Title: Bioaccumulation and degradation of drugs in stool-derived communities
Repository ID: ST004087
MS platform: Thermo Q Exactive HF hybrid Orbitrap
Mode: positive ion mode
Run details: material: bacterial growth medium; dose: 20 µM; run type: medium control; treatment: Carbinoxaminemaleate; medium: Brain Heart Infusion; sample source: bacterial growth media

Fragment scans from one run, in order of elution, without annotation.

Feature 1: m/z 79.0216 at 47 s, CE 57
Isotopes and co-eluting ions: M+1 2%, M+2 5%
+++ (50-100%): 63.9983 79.0217 | ++ (10-50%): 61.0112 | + (0-10%): 62.0190 62.9905

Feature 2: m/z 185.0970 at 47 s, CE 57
+++ (50-100%): 110.0652 | ++ (10-50%): 57.9354 100.0809 110.0762 116.9721 117.9800 | + (0-10%): 58.0706 58.9433 70.0657 111.0556 114.9565 132.9668 161.9696 167.0811

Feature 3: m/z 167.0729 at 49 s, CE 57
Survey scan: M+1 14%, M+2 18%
+++ (50-100%): 167.0730 | + (0-10%): 115.0547 139.0543 140.0496 140.0621

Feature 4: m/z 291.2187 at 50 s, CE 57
+++ (50-100%): 167.0730 202.0419 | + (0-10%): 72.0813 139.0542 166.0652

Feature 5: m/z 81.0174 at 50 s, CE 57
+++ (50-100%): 65.9941 81.0175 | ++ (10-50%): 63.0070 | + (0-10%): 64.0149 64.9863

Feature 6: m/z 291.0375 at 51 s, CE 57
+++ (50-100%): 167.0730 202.0418 | ++ (10-50%): 166.0652 | + (0-10%): 72.0813 246.0683

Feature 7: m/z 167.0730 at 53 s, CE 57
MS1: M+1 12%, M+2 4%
+++ (50-100%): 167.0730 | + (0-10%): 115.0546 139.0544 140.0496 140.0622

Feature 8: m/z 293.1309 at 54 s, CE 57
+++ (50-100%): 167.0731 | ++ (10-50%): 166.0654 204.0389 | + (0-10%): 72.0814 139.0540 168.0767 169.0799

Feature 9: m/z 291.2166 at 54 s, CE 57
+++ (50-100%): 167.0731 202.0420 | + (0-10%): 72.0814 166.0654

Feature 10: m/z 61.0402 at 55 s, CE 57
+++ (50-100%): 61.0402 | + (0-10%): 61.0114

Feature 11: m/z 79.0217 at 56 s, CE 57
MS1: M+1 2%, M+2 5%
+++ (50-100%): 63.9983 79.0217 | ++ (10-50%): 61.0112 | + (0-10%): 62.0190 62.9905

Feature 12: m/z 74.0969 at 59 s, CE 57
+++ (50-100%): 74.0969 | + (0-10%): 56.0501 57.0342 57.0705 63.9900
